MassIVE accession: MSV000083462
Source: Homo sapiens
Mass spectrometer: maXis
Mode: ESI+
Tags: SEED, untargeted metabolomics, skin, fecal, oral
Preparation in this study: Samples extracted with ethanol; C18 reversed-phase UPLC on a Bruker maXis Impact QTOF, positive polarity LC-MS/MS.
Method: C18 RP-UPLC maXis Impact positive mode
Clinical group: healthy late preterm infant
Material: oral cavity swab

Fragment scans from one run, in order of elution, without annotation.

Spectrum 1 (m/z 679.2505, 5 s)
365.136:100.0
337.105:50.2
366.139:17.5
338.109:8.5
367.141:2.9
365.062:1.2

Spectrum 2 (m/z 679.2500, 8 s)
365.137:100.0
337.105:48.9
366.140:20.1
338.108:11.2
367.141:2.6
339.109:1.7
243.098:1.5

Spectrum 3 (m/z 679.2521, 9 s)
365.136:100.0
337.105:50.7
366.140:24.1
338.108:10.5
367.141:3.3
339.114:1.5
243.097:1.1
366.088:1.0

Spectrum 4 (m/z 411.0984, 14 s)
245.051:100.0
263.061:74.7
187.045:28.9
161.030:28.0
143.019:20.7
203.040:18.4
305.073:18.2
264.063:17.2
247.049:15.8
169.036:14.6
246.053:14.2
185.028:13.6
197.029:13.6
173.029:13.3

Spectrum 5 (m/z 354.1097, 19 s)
245.051:100.0
158.154:95.9
263.061:88.2
183.051:59.2
203.041:45.0
97.028:38.7
305.073:36.4
185.030:34.4
187.046:32.1
264.068:31.3
161.031:25.5
173.030:23.4
246.055:22.9
169.037:22.2

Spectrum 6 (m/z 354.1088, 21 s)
158.154:100.0
159.158:20.9
245.051:20.1
263.061:16.7
183.051:14.0
187.047:9.9
246.059:8.8
127.039:8.4
185.030:6.9
200.044:6.9
305.070:5.5
85.027:4.9
97.028:4.9
203.041:4.8

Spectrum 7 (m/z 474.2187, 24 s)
132.102:100.0
86.097:66.1
158.154:33.3
337.102:14.9
365.107:11.0
365.140:10.8
163.061:10.2
133.107:9.1
145.049:8.3
261.028:6.5
279.040:5.5
87.098:5.0

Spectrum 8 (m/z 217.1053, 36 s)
217.105:100.0
215.129:29.6
215.023:26.0
105.035:17.6
197.012:16.2
173.109:9.9
160.990:7.8
133.015:5.1
179.000:5.0
151.025:5.0
133.074:4.5
93.072:4.3

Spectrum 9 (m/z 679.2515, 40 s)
365.136:100.0
337.106:45.9
366.141:22.4
338.109:10.5
367.146:2.4
339.108:1.7

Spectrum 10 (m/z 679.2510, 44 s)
365.137:100.0
337.105:50.9
366.139:22.5
338.108:10.5
367.135:1.8
339.109:1.7
243.103:1.4
365.052:1.4

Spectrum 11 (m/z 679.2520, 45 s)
365.136:100.0
337.105:49.0
366.140:20.8
338.109:12.6
367.141:3.1
369.115:1.3
337.041:1.2
365.050:1.1
339.104:1.1
243.101:1.0

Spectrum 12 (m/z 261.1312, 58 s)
261.132:100.0
171.087:63.7
180.091:36.8
217.076:29.2
118.048:11.8
125.096:11.2
199.064:11.1
162.082:7.7
144.062:7.3
127.051:6.5
181.052:6.1
143.108:6.1
151.072:5.4
159.034:5.4

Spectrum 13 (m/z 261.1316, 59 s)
261.132:100.0
171.087:36.4
180.091:20.6
217.076:20.0
199.063:8.7
118.046:8.0
144.064:7.3
162.080:6.6
125.097:6.0
143.108:5.7
127.054:4.9
107.086:4.3
235.085:3.9
173.050:3.5

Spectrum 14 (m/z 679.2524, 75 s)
365.137:100.0
337.105:55.9
366.140:20.2
338.110:10.3
367.141:2.7
339.113:1.8
324.139:1.2
243.099:1.1

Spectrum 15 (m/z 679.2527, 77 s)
365.137:100.0
337.106:49.1
366.140:21.0
338.110:10.8
367.140:2.5
243.098:1.7
339.113:1.6
365.047:1.1

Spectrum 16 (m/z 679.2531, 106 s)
365.138:100.0
337.106:52.0
366.141:20.8
338.110:10.0
367.145:3.5
339.111:1.2
485.080:1.0

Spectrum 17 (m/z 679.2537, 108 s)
365.138:100.0
337.107:48.6
366.142:22.2
338.110:10.7
367.144:3.1
339.110:1.8

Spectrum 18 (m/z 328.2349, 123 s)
149.061:100.0
105.033:23.4
133.086:10.5
283.178:3.4
89.059:2.8

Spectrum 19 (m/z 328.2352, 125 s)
149.061:100.0
105.035:37.2
133.086:10.6
89.060:9.8
283.176:4.8
223.055:3.6

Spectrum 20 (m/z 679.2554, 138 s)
365.138:100.0
337.107:52.5
366.141:22.8
338.109:10.0
367.142:3.2
339.112:2.1
391.091:1.1

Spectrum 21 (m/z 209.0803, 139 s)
105.034:100.0
149.061:35.9
95.049:13.0
91.057:6.3
106.037:5.7
99.044:5.6
197.014:5.0

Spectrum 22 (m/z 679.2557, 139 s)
365.138:100.0
337.107:49.9
366.142:20.9
338.110:10.8
367.145:2.7
339.112:1.6

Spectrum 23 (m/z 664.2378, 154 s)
106.066:100.0
350.120:91.8
192.049:64.8
160.044:48.3
174.056:46.1
351.122:18.0
211.073:11.2
107.069:9.2
333.094:9.0
305.098:8.3
193.054:7.5
164.054:7.4
191.082:7.1
352.119:7.1

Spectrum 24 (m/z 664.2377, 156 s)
106.067:100.0
350.120:99.7
192.049:78.2
174.057:54.9
160.044:50.2
351.123:21.9
279.095:15.1
333.094:13.2
164.056:12.6
305.099:10.1
193.054:10.0
371.072:8.4
352.125:8.3
107.070:7.7

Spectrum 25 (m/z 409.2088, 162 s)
391.198:100.0
409.208:99.8
407.195:30.5
392.201:9.9
393.209:5.4
149.061:4.4
105.034:3.7
347.167:3.6

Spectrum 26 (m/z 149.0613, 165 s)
105.036:100.0
95.050:26.8
77.040:24.7
149.061:21.7
106.040:8.0
78.042:3.9

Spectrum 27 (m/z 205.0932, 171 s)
163.029:100.0
161.067:81.2
181.040:67.5
145.019:48.7
139.053:47.4
126.046:43.9
137.013:43.9
119.003:43.0
100.992:42.5
189.046:25.9
113.037:25.5
183.081:20.8
161.015:17.6
148.058:16.0

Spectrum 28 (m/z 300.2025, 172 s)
216.125:100.0
202.109:86.3
143.096:83.9
145.051:71.9
159.067:43.0
123.119:42.5
245.151:31.9
102.092:22.2
99.044:21.2
115.039:17.7
84.081:16.4
81.071:14.5
227.140:14.1
217.128:12.7

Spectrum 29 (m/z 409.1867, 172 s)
407.193:100.0
349.187:36.4
350.191:8.7
249.113:7.4
149.061:3.1
391.202:3.1
339.220:2.8
250.119:2.6

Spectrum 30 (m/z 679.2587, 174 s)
365.140:100.0
337.108:51.0
366.143:20.3
338.112:10.3
367.144:2.3
367.180:1.8
677.251:1.7
339.122:1.0
243.101:1.0
679.253:1.0

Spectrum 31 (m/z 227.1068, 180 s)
207.057:100.0
163.030:93.5
161.068:71.9
181.041:70.4
121.030:58.7
139.054:40.6
119.003:39.6
189.045:38.3
100.992:38.1
183.079:38.0
205.095:33.9
145.018:32.8
225.065:28.1
227.107:22.3

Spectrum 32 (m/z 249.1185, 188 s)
159.082:100.0
129.071:77.5
249.117:68.3
144.059:64.5
170.075:60.6
141.072:57.5
204.080:55.3
187.077:55.3
161.063:55.1
203.073:52.8
157.066:52.1
131.086:51.3
145.066:44.3
128.063:41.5

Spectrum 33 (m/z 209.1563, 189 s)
105.035:100.0
149.061:36.4
105.071:10.7
91.055:9.8
95.049:9.6
107.087:8.7
109.066:8.7
106.039:8.3
139.124:7.5
135.079:6.8
147.115:6.2
77.039:5.8
151.116:5.8
133.101:5.7

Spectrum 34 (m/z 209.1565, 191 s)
105.035:100.0
149.061:42.0
105.071:13.2
95.049:12.7
149.099:12.7
93.072:12.3
97.066:11.1
125.061:10.9
123.084:8.7
203.031:8.5
107.087:8.2
106.043:7.5
95.086:7.4
99.044:7.3

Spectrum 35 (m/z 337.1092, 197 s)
337.110:100.0
249.115:59.5
167.072:34.2
98.976:25.1
187.077:23.0
128.988:15.9
335.153:14.6
116.987:14.3
189.012:14.1
189.093:12.7
181.050:12.4
159.082:12.3
229.041:12.3
219.101:12.0

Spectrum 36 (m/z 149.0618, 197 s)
105.036:100.0
95.051:26.0
77.040:23.2
149.062:16.2
106.039:9.1
78.042:3.7
131.089:3.0

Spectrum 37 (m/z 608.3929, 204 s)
133.088:100.0
89.061:53.5
177.115:43.7
591.366:22.7
267.161:18.9
221.141:9.3
608.393:8.3
134.091:7.3
592.371:6.0
131.072:5.7
175.099:5.6
87.045:4.7
265.168:3.9
178.118:3.7

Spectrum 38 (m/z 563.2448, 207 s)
247.097:100.0
337.110:78.2
319.111:70.8
267.161:44.9
338.113:24.3
133.088:23.9
301.102:23.3
321.132:21.1
263.082:19.0
307.155:18.2
248.100:17.6
291.126:17.0
279.125:15.5
89.060:15.3

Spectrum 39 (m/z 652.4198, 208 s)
133.088:100.0
337.109:78.9
89.061:55.8
177.115:42.2
635.394:23.5
652.418:14.5
338.113:14.5
221.141:9.8
636.398:8.1
134.091:7.5
87.045:6.1
175.099:6.0
131.072:5.8
265.168:4.6

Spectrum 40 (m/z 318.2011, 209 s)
149.062:100.0
150.066:91.9
105.035:55.7
106.038:27.5
89.061:19.3
167.037:16.0
73.030:11.2
167.073:9.5
133.088:9.5
316.288:9.3
102.068:7.4
240.087:7.3
177.117:6.8
247.092:6.6

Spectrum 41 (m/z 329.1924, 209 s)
149.062:100.0
105.035:26.5
150.064:4.5
89.061:4.1
125.061:3.9
209.120:3.8
245.050:3.7
247.091:3.1
191.110:2.6
133.088:2.5
137.062:2.3
95.049:2.3
237.094:2.2
97.065:2.1

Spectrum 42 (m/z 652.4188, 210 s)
337.109:100.0
338.111:17.0
133.088:11.9
89.061:8.1
177.115:5.8
307.155:3.0
339.116:2.6
635.394:2.6
337.169:1.6
652.419:1.2
221.142:1.2
335.151:1.1
131.072:1.1
341.164:1.0

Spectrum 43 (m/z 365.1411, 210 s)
365.143:100.0
263.082:14.5
105.036:12.2
149.062:9.8
245.073:8.8
125.097:8.0
363.186:7.7
349.204:7.7
137.064:7.1
321.171:7.0
243.100:5.7
137.099:5.7
211.092:5.4
337.168:5.4

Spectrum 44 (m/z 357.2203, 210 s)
216.126:100.0
202.110:88.8
143.096:74.6
163.078:68.2
105.035:62.1
159.067:48.3
123.118:38.8
145.051:32.6
99.044:26.6
102.092:23.4
115.041:22.2
217.127:16.8
81.072:14.1
156.103:13.7

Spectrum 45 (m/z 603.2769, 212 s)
415.170:100.0
263.084:53.5
245.073:23.5
416.173:20.7
227.063:5.6
264.087:5.0
433.180:5.0
417.175:3.6
281.095:3.6
246.077:2.3
205.089:1.6
265.087:1.3
181.052:1.1
434.184:1.1

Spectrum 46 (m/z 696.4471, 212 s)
133.088:100.0
89.061:51.1
177.115:43.4
679.421:25.6
696.446:18.7
221.142:11.2
680.421:7.7
131.072:6.7
134.091:6.1
175.099:5.6
87.045:5.4
265.167:5.2
178.118:4.8
511.228:3.9

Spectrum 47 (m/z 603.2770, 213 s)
415.170:100.0
263.084:70.4
245.073:30.2
416.174:19.7
227.062:7.4
264.088:5.9
281.094:4.8
433.180:4.8
417.172:3.4
246.077:2.8
181.051:1.7
434.182:1.3
365.140:1.2
265.088:1.1

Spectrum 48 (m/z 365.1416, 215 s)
365.144:100.0
89.061:66.4
133.090:27.9
73.029:20.4
105.035:13.0
107.052:10.7
137.063:10.5
149.063:9.9
251.130:9.7
363.187:9.6
134.095:9.1
163.113:8.7
185.051:7.8
87.047:7.3

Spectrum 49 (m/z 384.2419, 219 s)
89.061:100.0
133.088:58.0
73.029:23.6
102.070:17.3
177.114:17.1
80.056:13.8
124.083:11.0
87.046:8.0
58.044:5.8
181.052:5.2
382.199:5.2
111.077:5.0
137.063:4.3
205.133:4.0

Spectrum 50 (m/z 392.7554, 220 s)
89.061:100.0
133.088:92.2
177.116:28.2
73.029:17.9
87.045:15.4
102.071:13.9
124.084:13.0
80.056:12.6
134.092:9.3
391.216:9.3
391.187:7.1
144.080:6.5
106.068:6.4
204.047:6.3

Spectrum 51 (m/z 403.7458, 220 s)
89.062:100.0
133.088:97.5
277.102:40.7
251.083:38.8
177.116:35.2
381.202:28.3
196.090:25.0
233.074:24.9
207.057:24.4
381.705:18.6
105.035:18.1
240.115:16.0
218.102:15.8
161.067:15.4

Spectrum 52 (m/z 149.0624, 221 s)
105.037:100.0
95.051:28.3
77.040:21.1
149.062:18.5
106.040:9.3
96.054:2.3
78.043:1.0

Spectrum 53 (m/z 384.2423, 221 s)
282.089:100.0
105.035:92.0
285.069:60.2
215.025:50.3
149.063:49.1
267.057:43.1
197.015:24.5
179.005:21.3
185.087:19.1
133.090:16.7
371.085:16.3
89.061:15.3
106.038:9.4
160.995:9.2

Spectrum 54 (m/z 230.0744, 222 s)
105.036:100.0
149.062:62.4
215.026:62.3
197.015:38.9
179.004:21.4
160.994:11.7
95.050:9.6
106.039:8.1
150.065:7.0
77.040:6.1
163.031:4.4
216.029:3.7
198.019:2.2
181.041:2.2

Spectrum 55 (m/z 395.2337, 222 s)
149.062:100.0
105.035:60.6
283.032:33.6
215.027:20.6
197.014:19.9
285.069:17.7
267.057:14.6
265.021:13.4
179.004:12.1
289.123:11.2
393.213:10.1
107.089:10.1
193.082:10.0
185.094:9.9

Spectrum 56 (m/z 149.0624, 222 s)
105.037:100.0
95.051:29.2
77.040:23.2
149.062:14.7
106.040:8.7
78.044:2.2
96.054:1.7

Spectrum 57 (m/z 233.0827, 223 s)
215.027:100.0
233.082:71.8
105.037:60.1
197.016:51.5
179.005:36.9
216.028:36.9
198.019:30.8
219.017:19.4
106.040:17.3
95.051:16.8
149.064:15.4
180.010:12.8
77.040:12.0
160.996:11.5

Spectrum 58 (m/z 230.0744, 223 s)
105.036:100.0
149.062:65.7
215.027:57.4
197.016:37.7
179.005:24.5
160.994:10.4
95.051:9.4
106.040:7.0
150.066:7.0
77.041:6.8
163.031:4.0
216.030:3.9
181.042:2.7
198.019:2.6

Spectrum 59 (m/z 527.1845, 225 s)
181.053:100.0
185.084:25.5
182.056:10.1
153.058:9.1
325.097:6.3
155.073:4.8
199.064:4.5
154.063:2.9
343.108:2.9
186.087:2.7
140.050:2.2
183.059:1.6
525.291:1.5
149.062:1.5

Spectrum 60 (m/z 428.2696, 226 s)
133.088:100.0
89.061:95.7
102.070:38.0
177.115:31.7
73.030:26.3
124.083:21.4
80.056:20.5
233.083:20.1
87.046:17.3
105.035:12.5
425.733:8.8
134.090:8.0
425.251:7.8
131.072:7.1

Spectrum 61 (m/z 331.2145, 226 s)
331.214:100.0
149.063:34.2
105.035:10.1
150.065:3.3
215.028:1.9
285.070:1.7
329.199:1.3
197.016:1.3
230.074:1.1
179.005:0.7
111.083:0.6
106.037:0.6
267.053:0.5

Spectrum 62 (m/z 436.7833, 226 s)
133.089:100.0
89.061:98.4
177.115:41.5
106.067:20.1
102.069:18.8
124.082:18.3
233.083:18.3
283.031:15.6
160.046:14.3
144.081:13.4
435.240:13.2
73.030:12.3
80.056:11.6
87.046:9.7

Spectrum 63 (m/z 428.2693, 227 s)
89.061:100.0
133.088:90.6
73.031:28.3
177.117:23.7
102.069:19.8
233.082:18.4
105.035:15.5
124.083:12.5
80.056:12.1
87.047:11.3
90.066:9.7
425.227:8.7
111.075:8.1
149.063:7.8

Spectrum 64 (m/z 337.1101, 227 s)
337.110:100.0
105.035:56.4
230.075:52.1
215.027:48.0
285.071:31.1
197.015:28.0
335.191:26.2
267.058:24.2
179.006:15.3
149.063:13.5
181.040:10.8
321.221:9.6
106.040:8.9
163.033:8.8

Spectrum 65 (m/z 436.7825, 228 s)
89.061:100.0
133.088:84.9
435.241:64.0
177.115:34.2
233.082:31.0
149.063:25.0
283.031:24.4
215.027:23.5
87.045:22.9
106.067:22.3
239.003:22.2
160.045:22.0
102.069:18.9
245.076:16.8

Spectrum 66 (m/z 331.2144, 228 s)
331.215:100.0
149.062:36.7
105.035:9.7
150.066:2.5
329.196:2.5
95.050:0.9
106.041:0.8
215.026:0.7
181.046:0.5

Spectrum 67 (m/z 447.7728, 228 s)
133.088:100.0
89.061:63.5
233.082:49.8
234.085:49.0
177.114:26.9
124.084:24.2
235.091:23.4
105.034:18.0
445.248:16.9
73.029:15.6
102.068:15.2
301.101:13.4
251.082:13.0
425.227:11.9

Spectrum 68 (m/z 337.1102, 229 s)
337.110:100.0
335.189:75.0
105.035:29.1
215.027:27.5
230.074:16.6
181.050:16.1
197.019:13.5
285.070:11.1
179.003:9.6
149.062:9.1
251.130:9.1
243.095:6.7
111.085:6.4
154.063:6.2

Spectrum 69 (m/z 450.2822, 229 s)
89.061:100.0
133.088:87.1
102.070:32.3
177.116:30.4
124.083:27.4
80.056:22.4
73.030:21.3
447.245:16.8
87.045:14.5
111.077:9.7
155.102:8.5
447.744:8.1
233.084:6.3
146.095:6.1

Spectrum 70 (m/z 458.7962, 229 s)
133.088:100.0
89.061:89.4
177.116:42.5
124.084:20.2
102.069:14.6
233.082:14.0
87.045:10.9
144.079:9.5
80.057:9.4
134.091:8.3
73.030:8.2
155.102:7.9
251.168:7.8
131.072:7.5

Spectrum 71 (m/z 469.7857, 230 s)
133.088:100.0
89.061:90.3
177.115:49.0
144.079:24.9
166.094:17.8
277.101:17.5
467.274:16.6
251.084:15.1
447.243:13.1
233.076:13.1
221.142:12.3
240.117:11.9
467.233:10.6
262.127:10.2

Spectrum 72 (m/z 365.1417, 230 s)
365.141:100.0
215.026:71.9
251.131:68.2
197.014:43.6
349.203:35.6
285.069:29.2
363.182:24.3
179.005:23.7
233.120:14.0
293.138:12.3
149.097:12.1
160.992:11.5
309.175:10.2
149.063:9.8

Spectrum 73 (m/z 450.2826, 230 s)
89.061:100.0
133.087:82.0
73.030:26.2
102.070:26.1
275.084:24.7
177.115:19.2
257.072:17.9
87.045:16.5
447.243:13.0
215.027:12.6
233.082:12.0
80.055:10.8
105.035:10.0
276.089:9.8

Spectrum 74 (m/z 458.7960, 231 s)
133.088:100.0
89.061:96.8
233.084:85.7
177.115:31.4
249.149:23.1
102.068:16.6
149.062:13.7
124.082:12.9
87.046:12.7
215.027:11.8
234.083:10.4
105.037:10.3
125.105:9.3
73.027:9.0

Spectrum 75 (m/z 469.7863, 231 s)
133.088:100.0
89.061:83.3
467.262:50.0
177.114:36.9
468.271:21.7
80.056:19.9
233.083:18.8
73.031:15.9
251.082:13.4
209.075:12.6
149.064:12.2
102.068:11.9
218.104:11.3
221.143:11.0

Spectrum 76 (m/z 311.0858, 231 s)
156.079:100.0
156.014:42.2
108.046:34.0
311.086:21.1
92.051:18.4
245.107:13.3
154.064:10.2
218.027:9.0
155.071:7.5
173.061:6.7
157.082:6.7
230.084:4.1
141.056:3.5
127.052:3.4

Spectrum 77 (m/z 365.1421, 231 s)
365.142:100.0
251.129:77.0
215.026:64.5
197.017:33.5
349.202:32.4
285.069:28.9
179.005:23.9
105.034:21.9
267.060:21.8
149.061:19.7
363.187:19.7
163.114:16.8
167.072:14.4
291.166:13.9

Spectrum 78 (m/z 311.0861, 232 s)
156.080:100.0
108.046:39.7
156.014:38.9
92.051:22.4
311.086:17.4
245.107:11.7
154.064:10.2
218.027:7.9
173.061:7.9
155.071:7.8
157.082:6.7
230.084:4.3
127.052:4.1
141.056:3.7

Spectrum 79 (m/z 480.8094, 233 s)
133.088:100.0
89.061:79.2
177.115:51.8
102.069:18.2
87.046:17.6
124.083:14.5
80.056:10.6
155.103:10.6
144.081:9.6
479.261:9.6
221.142:9.3
73.031:7.9
90.063:7.2
134.091:6.5

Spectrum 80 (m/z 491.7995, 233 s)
133.088:100.0
89.061:72.2
177.115:67.9
144.079:27.2
469.254:14.6
124.084:13.4
166.093:12.7
102.069:12.2
221.141:12.1
262.129:9.8
277.101:9.7
87.045:8.6
240.115:8.6
218.103:8.5

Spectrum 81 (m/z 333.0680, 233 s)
149.062:100.0
105.035:24.4
150.065:11.2
331.214:6.8
215.026:6.3
333.068:4.3
197.015:3.9
106.038:3.1
181.049:2.3
179.005:1.8
163.030:1.4
161.066:1.3
191.062:1.2
207.060:1.2

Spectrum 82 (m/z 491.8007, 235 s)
133.088:100.0
89.061:96.8
102.070:38.0
124.083:29.6
177.115:28.1
80.056:20.4
73.030:18.7
87.046:14.4
146.095:8.7
155.102:8.4
111.075:7.5
233.080:7.3
283.158:6.8
285.068:6.1

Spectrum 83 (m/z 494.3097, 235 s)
133.089:100.0
89.061:80.5
177.116:34.3
124.082:29.2
102.069:27.7
80.056:20.7
73.030:19.1
87.046:16.4
491.272:14.3
267.061:13.8
285.072:13.5
146.097:12.2
233.083:11.5
215.028:10.3

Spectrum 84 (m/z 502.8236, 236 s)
133.088:100.0
89.061:73.8
177.115:45.5
102.069:17.2
124.083:15.1
87.045:12.9
80.056:12.9
221.142:12.4
233.079:11.5
144.079:11.1
285.071:7.4
313.065:6.3
295.054:6.1
134.089:6.0

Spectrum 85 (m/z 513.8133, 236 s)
133.088:100.0
89.061:77.8
177.115:53.0
144.080:28.0
305.141:18.5
102.069:13.4
124.083:13.1
221.142:12.5
155.103:12.0
80.055:10.5
166.096:9.5
233.081:9.5
87.046:9.3
134.092:8.8

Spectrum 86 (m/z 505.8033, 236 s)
133.088:100.0
89.061:78.7
177.115:44.1
285.067:20.6
181.053:19.1
102.070:16.7
267.060:16.3
277.109:12.5
295.054:11.9
221.138:11.7
313.064:11.7
314.138:10.9
163.078:9.9
215.027:9.9

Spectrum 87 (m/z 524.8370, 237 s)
133.088:100.0
89.061:78.8
177.115:40.4
124.082:17.7
144.079:16.5
102.070:13.9
87.046:9.9
155.102:9.8
134.092:8.1
166.094:8.1
221.144:8.0
523.282:7.6
80.055:7.5
181.054:6.6

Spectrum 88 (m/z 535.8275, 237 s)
133.088:100.0
89.061:62.8
177.116:58.2
144.080:34.9
166.093:25.9
221.143:16.2
102.069:9.2
155.102:8.8
188.107:8.3
277.099:7.9
124.084:7.7
87.046:6.9
265.169:5.9
513.283:5.4

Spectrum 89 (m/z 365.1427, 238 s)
365.143:100.0
277.101:39.0
207.058:30.9
251.086:30.9
363.222:26.0
233.073:25.1
363.187:24.7
105.035:23.4
196.089:23.3
349.205:22.8
215.025:19.8
152.064:17.1
174.076:16.5
218.104:16.4

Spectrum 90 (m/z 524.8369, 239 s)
133.089:100.0
89.061:58.8
177.117:33.9
523.299:21.4
181.051:13.3
317.095:12.9
277.101:11.6
325.165:11.4
87.045:10.8
144.078:10.8
124.083:10.3
134.091:9.4
259.094:9.2
102.071:9.1

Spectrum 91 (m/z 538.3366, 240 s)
133.088:100.0
89.061:90.5
102.069:36.3
177.115:28.2
124.083:24.5
261.105:19.9
337.108:17.2
80.056:16.3
73.030:14.7
535.298:13.5
87.046:13.3
243.093:12.8
146.096:10.1
155.103:10.0
